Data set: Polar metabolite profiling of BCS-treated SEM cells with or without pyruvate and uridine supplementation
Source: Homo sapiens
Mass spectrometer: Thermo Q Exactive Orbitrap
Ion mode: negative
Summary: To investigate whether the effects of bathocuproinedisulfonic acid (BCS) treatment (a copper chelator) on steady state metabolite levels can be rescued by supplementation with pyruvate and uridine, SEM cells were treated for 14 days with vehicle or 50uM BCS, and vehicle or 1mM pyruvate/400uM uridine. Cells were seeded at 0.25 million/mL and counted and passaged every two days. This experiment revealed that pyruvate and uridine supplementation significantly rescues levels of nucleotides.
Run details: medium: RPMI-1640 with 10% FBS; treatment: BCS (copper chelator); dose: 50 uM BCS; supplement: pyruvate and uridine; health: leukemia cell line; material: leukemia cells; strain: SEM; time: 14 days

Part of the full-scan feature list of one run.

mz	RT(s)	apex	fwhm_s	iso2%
103.040	152	7.3e4	11	-
178.984	154	5.0e5	12	-
137.024	154	1.5e5	30	-
135.045	154	9.2e4	40	-
257.981	154	8.9e4	3	-
113.024	154	7.2e4	24	-
152.035	154	7.1e4	30	-
169.123	154	6.2e4	14	-
383.976	155	1.1e5	11	-
149.000	155	1.1e6	14	-
179.055	155	2.9e5	20	-
605.971	155	1.8e5	12	-
179.011	155	1.1e5	11	-
141.092	155	9.5e4	24	-
178.925	155	9.3e4	6	-
211.098	155	8.3e4	18	-
403.001	155	7.6e4	11	-
112.988	155	7.5e4	42	-
89.027	155	7.2e4	11	-
381.981	157	1.1e6	16	-
182.987	157	3.5e5	15	-
93.001	157	9.5e4	35	-
151.000	157	9.3e4	8	-
143.035	157	8.1e4	11	-
96.999	157	5.7e4	11	-
178.984	158	4.9e5	11	-
148.988	158	2.9e5	14	-
74.991	158	2.6e5	77	-
170.991	158	9.3e4	23	-
226.181	158	9.2e4	9	-
172.142	158	8.0e4	15	-
111.020	158	6.5e4	8	-
223.134	158	6.2e4	9	-
86.025	158	6.1e4	6	-
180.999	160	9.7e4	9	-
166.054	161	4.7e5	103	-
93.019	161	1.2e5	15	-
179.005	161	1.0e5	6	-
210.023	161	9.3e4	17	-
194.011	163	8.3e5	82	-
413.942	163	1.9e5	17	-
200.002	163	1.2e5	35	-
257.981	163	1.0e5	5	-
187.061	163	1.0e5	11	-
150.998	163	9.8e4	17	-
135.971	163	9.5e4	51	-
125.061	163	7.9e4	6	-
151.001	163	7.2e4	9	-
311.296	163	6.9e4	5	-
120.994	163	5.7e4	12	-
178.984	164	5.2e5	17	-
149.000	164	3.8e5	36	-
83.014	164	2.5e5	11	-
149.042	164	1.6e5	20	-
262.974	164	9.0e4	42	-
127.015	164	8.0e4	14	-
127.004	164	7.0e4	8	-
410.959	164	6.3e4	18	-
123.045	164	6.3e4	15	-
138.990	164	5.9e4	9	-
310.003	166	1.7e5	12	-
173.045	166	1.1e5	18	-
211.098	166	8.1e4	9	-
89.027	166	8.1e4	8	-
550.952	166	6.8e4	12	-
222.895	166	6.7e4	12	-
261.937	167	1.1e6	15	-
126.011	167	1.2e6	15	-
128.009	167	3.5e5	18	-
148.946	167	1.6e5	20	-
130.017	167	1.2e5	24	-
306.966	167	1.1e5	17	-
137.997	167	1.0e5	48	-
113.061	167	9.7e4	20	-
126.905	167	9.6e4	9	-
389.986	167	8.3e4	18	-
178.977	167	7.6e4	9	-
213.150	167	7.5e4	33	-
225.149	167	6.2e4	11	-
192.067	169	1.9e5	35	-
92.022	169	1.6e5	48	-
500.920	169	1.3e5	15	-
148.985	169	1.1e5	11	-
440.954	169	1.1e5	29	-
182.009	169	6.3e4	6	-
122.007	170	4.6e5	35	-
148.988	170	3.1e5	17	-
260.034	170	2.6e5	9	-
148.023	170	2.3e5	70	-
549.950	170	2.2e5	15	-
73.029	170	1.6e5	69	-
221.022	170	5.7e4	5	-
149.994	172	3.2e5	62	-
76.970	172	2.2e5	63	-
364.061	172	1.9e5	27	-
151.005	172	1.3e5	50	-
384.963	172	9.6e4	17	-
221.082	172	8.1e4	13	-
151.998	172	7.7e4	35	-
178.929	173	2.5e5	47	-
144.030	173	1.7e5	21	-
173.082	173	1.5e5	41	-
95.980	173	1.4e5	87	-
163.985	173	9.1e4	33	-
521.065	173	9.0e4	26	-
179.976	173	8.5e4	14	-
284.956	173	6.4e4	17	-
462.993	173	6.3e4	5	-
351.965	173	6.1e4	12	-
468.953	175	1.0e6	41	-
541.050	175	1.2e5	23	-
434.070	175	8.0e4	44	-
143.108	175	1.1e6	64	-
179.992	175	4.2e5	76	-
133.994	175	2.7e5	73	-
536.094	175	2.1e5	11	-
102.002	175	1.7e5	9	-
714.927	175	1.7e5	33	-
577.123	175	1.5e5	23	-
157.051	175	1.3e5	83	-
132.012	175	1.2e5	9	-
218.985	175	8.1e4	18	-
200.174	175	7.4e4	11	-
161.046	175	6.6e4	6	-
847.596	175	6.0e4	9	-
524.948	175	6.0e4	8	-
195.030	175	5.9e4	11	-
224.978	176	8.8e5	57	-
519.068	176	7.1e5	26	-
195.004	176	4.5e5	79	-
178.999	176	4.2e5	33	-
122.995	176	4.1e5	66	-
179.989	176	3.7e5	69	-
442.932	176	2.9e5	29	-
469.956	176	2.4e5	38	-
139.023	176	2.1e5	62	-
162.993	176	1.6e5	50	-
192.012	176	1.4e5	21	-
484.926	176	1.3e5	29	21
178.925	176	1.3e5	8	-
470.949	176	1.2e5	31	-
84.009	176	8.8e4	21	-
100.985	176	7.5e4	14	-
444.928	176	7.5e4	21	-
116.014	176	6.6e4	21	-
254.067	176	6.4e4	5	-
123.056	176	6.4e4	6	-
145.087	176	6.0e4	14	-
449.970	178	2.6e5	47	-
260.028	178	5.3e5	26	-
190.054	178	2.9e5	24	-
165.997	178	2.2e5	59	-
260.034	178	2.2e5	17	-
223.980	178	1.6e5	50	-
170.991	178	9.6e4	8	-
89.027	178	8.4e4	20	-
578.126	178	7.8e4	15	-
97.029	178	6.4e4	6	-
446.907	179	6.5e4	53	-
178.984	179	5.4e5	15	-
100.040	179	5.3e5	11	-
76.970	179	2.4e5	34	-
520.071	179	2.2e5	26	-
116.035	179	2.2e5	14	-
98.025	179	1.4e5	39	-
221.082	179	7.4e4	5	-
181.062	179	7.2e4	11	-
211.098	179	7.1e4	11	-
244.946	179	7.0e4	24	-
127.004	179	6.9e4	8	-
227.129	179	6.4e4	6	-
170.028	179	5.8e4	8	-
446.920	181	6.4e4	21	-
150.002	181	1.4e6	81	-
87.009	181	3.1e5	17	-
133.087	181	8.4e4	17	-
143.035	181	7.3e4	15	-
372.066	181	6.1e4	77	-
97.983	181	5.9e4	6	-
448.966	182	1.4e6	52	-
353.049	182	7.4e5	14	-
124.994	182	3.3e5	42	-
180.996	182	2.8e5	51	-
121.983	182	1.3e5	60	-
123.009	182	1.3e5	23	-
118.041	182	1.1e5	71	-
178.051	182	1.1e5	21	-
96.999	182	1.0e5	6	-
150.998	182	1.0e5	29	-
145.014	182	8.7e4	11	-
371.017	182	8.2e4	20	-
113.036	182	7.6e4	12	-
99.045	182	6.8e4	14	-
282.252	182	5.9e4	9	-
178.984	184	5.4e5	21	-
148.988	184	2.9e5	12	-
179.056	184	2.7e5	20	-
533.991	184	2.4e5	14	-
368.966	184	1.5e5	18	-
122.033	184	1.4e5	20	-
222.973	184	1.3e5	21	-
130.017	184	9.7e4	8	-
179.006	184	9.6e4	21	-
173.118	184	6.9e4	9	-
137.940	184	6.6e4	17	-
228.205	184	6.1e4	14	-
490.881	186	8.5e5	33	23
122.007	186	5.2e5	42	-
366.350	186	2.0e5	5	-
222.970	186	1.6e5	44	-
422.997	186	1.6e5	4	-
171.998	186	1.4e5	8	-
522.994	186	9.6e4	15	-
169.098	186	8.9e4	78	-
346.980	186	8.6e4	23	-
86.025	186	7.0e4	12	-
173.018	186	7.0e4	15	-
223.071	186	6.9e4	12	-
161.046	186	6.6e4	11	-
116.080	186	6.4e4	11	-
111.045	186	6.4e4	20	-
298.047	187	1.1e5	39	-
121.041	187	8.6e4	15	-
256.046	189	7.2e5	15	-
397.947	189	6.2e5	23	-
521.991	189	3.8e5	18	-
407.002	189	3.6e5	27	-
148.988	189	2.8e5	20	-
415.007	189	2.2e5	18	-
849.611	189	1.2e5	8	-
133.017	189	1.1e5	39	-
522.853	189	1.1e5	6	-
163.113	189	1.0e5	18	-
199.134	189	1.0e5	53	-
135.045	189	9.9e4	12	-
399.943	189	8.8e4	13	-
349.479	189	8.4e4	4	-
179.976	189	7.3e4	6	-
125.061	189	6.2e4	6	-
223.134	189	6.2e4	15	-
224.028	189	5.8e4	5	-
178.984	190	4.8e5	31	-
93.001	190	9.6e4	11	-
113.061	190	9.0e4	20	-
141.092	190	6.2e4	17	-
92.025	190	5.9e4	6	-
149.001	192	2.9e5	6	-
83.014	192	1.6e5	19	-
257.050	192	1.2e5	3	-
745.561	192	8.5e4	8	-
226.181	192	8.1e4	9	-
285.271	192	7.1e4	5	-
523.989	192	6.3e4	9	-
194.006	192	6.2e4	14	-
227.165	192	6.1e4	9	-
243.160	192	5.8e4	12	-
238.977	192	5.7e4	3	-
257.030	193	6.2e4	10	-
378.988	193	1.0e6	22	-
480.891	193	2.2e5	17	-
179.003	193	1.7e5	6	-
742.955	193	1.7e5	15	-
148.946	193	1.4e5	15	-
298.003	193	1.3e5	20	-
114.019	193	8.3e4	57	-
170.991	193	7.8e4	8	-
96.999	193	7.6e4	9	-
154.984	195	2.9e5	8	-
348.978	195	1.0e5	27	-
280.983	195	7.2e4	7	-
370.972	195	6.5e4	6	-
287.997	196	1.9e5	19	-
149.991	196	1.4e5	53	-
410.915	197	6.9e4	10	-
167.994	198	8.2e5	16	-
107.991	198	7.3e5	10	-
248.973	198	6.6e5	81	-
461.907	198	6.3e5	34	-
149.000	198	2.6e5	13	-
238.072	198	2.1e5	16	-
171.013	198	1.3e5	6	-
96.977	198	1.1e5	17	-
129.030	198	1.0e5	12	-
694.894	198	9.6e4	6	-
145.014	198	8.0e4	7	-
182.988	198	6.5e4	6	-
382.973	199	6.5e5	24	-
383.966	199	3.0e5	24	-
458.857	199	7.2e4	19	-
411.005	199	6.3e4	10	-
424.001	199	6.0e4	9	-
290.979	199	5.6e5	18	-
322.980	199	3.8e5	22	-
186.114	199	3.1e5	29	-
105.019	199	2.7e5	45	-
413.959	199	2.4e5	15	-
212.973	199	1.8e5	10	-
145.051	199	1.8e5	86	-
672.910	199	1.3e5	15	-
127.076	199	1.0e5	9	-
466.988	199	8.2e4	6	-
130.023	199	7.9e4	7	-
213.982	199	7.0e4	9	-
464.991	199	6.9e4	60	-
380.983	199	6.4e4	4	-
380.010	199	6.0e4	9	-
411.017	200	1.0e5	13	-
410.904	200	9.3e4	15	-
458.963	200	7.6e4	13	-
204.981	201	4.5e5	15	-
147.030	201	2.4e5	99	-
135.945	201	1.9e5	27	-
159.066	201	1.5e5	10	-
257.239	201	1.0e5	4	-
244.945	201	7.2e4	6	-
244.025	201	6.6e4	3	-
170.009	202	1.4e6	15	-
379.007	202	3.3e5	16	-
161.009	202	2.9e5	22	-
71.014	202	2.2e5	19	-
106.995	202	1.7e5	7	-
908.840	202	1.7e5	16	-
277.975	202	1.4e5	3	-
151.999	202	1.4e5	12	-
326.188	202	1.3e5	9	-
81.046	202	1.2e5	57	-
130.017	202	1.2e5	7	-
164.035	202	1.2e5	12	-
166.040	202	1.2e5	7	-
324.976	202	6.4e4	4	-
370.930	202	6.0e4	12	-
584.909	203	1.0e5	13	-
462.901	204	2.8e5	32	-
149.000	204	2.7e5	13	-
153.987	204	1.9e5	16	-
186.004	204	1.3e5	10	-
262.961	204	5.7e4	7	-
135.030	205	5.4e5	37	-
552.934	205	4.3e5	12	-
448.920	205	3.2e5	21	-
276.980	205	1.9e5	18	-
291.160	205	1.1e5	4	-
299.044	205	1.0e5	9	-
291.982	205	9.5e4	3	-
554.934	205	9.4e4	7	-
458.842	206	1.0e5	21	-
876.869	206	5.7e5	16	-
165.019	206	3.5e5	108	-
398.002	206	3.4e5	27	-
886.858	206	2.9e5	19	-
106.995	206	2.0e5	7	-
163.062	206	1.6e5	91	-
83.991	206	1.1e5	7	-
216.933	208	4.7e5	27	-
179.003	208	2.2e5	9	-
207.995	208	1.9e5	24	-
154.014	208	1.8e5	13	-
151.993	208	1.7e5	66	-
135.002	208	1.7e5	63	-
161.046	208	1.2e5	6	-
398.997	208	1.2e5	9	-
553.940	208	9.2e4	12	-
152.971	209	1.2e6	40	-
426.961	209	6.3e5	12	-
171.066	209	2.1e5	12	-
110.025	209	1.9e5	105	-
178.928	209	1.8e5	12	-
414.919	209	1.8e5	22	-
172.954	209	1.6e5	6	-
169.008	209	1.6e5	18	-
109.987	209	1.5e5	9	-
162.993	209	1.3e5	7	-
274.984	211	1.5e6	29	-
136.994	211	1.4e6	85	-
200.956	211	7.0e5	26	-
150.986	211	6.7e5	28	-
80.965	211	3.9e5	177	-
141.955	211	3.7e5	24	-
167.958	211	1.9e5	10	-
250.145	211	1.3e5	3	-
245.963	211	1.0e5	3	-
430.930	212	9.4e5	31	-
854.888	212	1.3e6	15	-
185.960	212	8.4e5	34	-
175.025	212	4.5e5	111	-
277.145	212	1.6e5	23	-
111.986	212	1.2e5	6	-
426.907	214	1.1e6	34	-
426.913	214	1.1e6	18	-
94.996	214	4.8e5	15	-
844.898	214	4.8e5	9	-
520.963	214	4.4e5	10	-
153.988	214	4.3e5	12	-
85.029	214	3.6e5	37	-
143.071	214	2.9e5	51	-
199.948	214	2.5e5	9	-
76.970	214	2.2e5	7	-
155.988	214	2.0e5	9	-
178.929	214	1.8e5	7	-
295.963	214	1.8e5	11	-
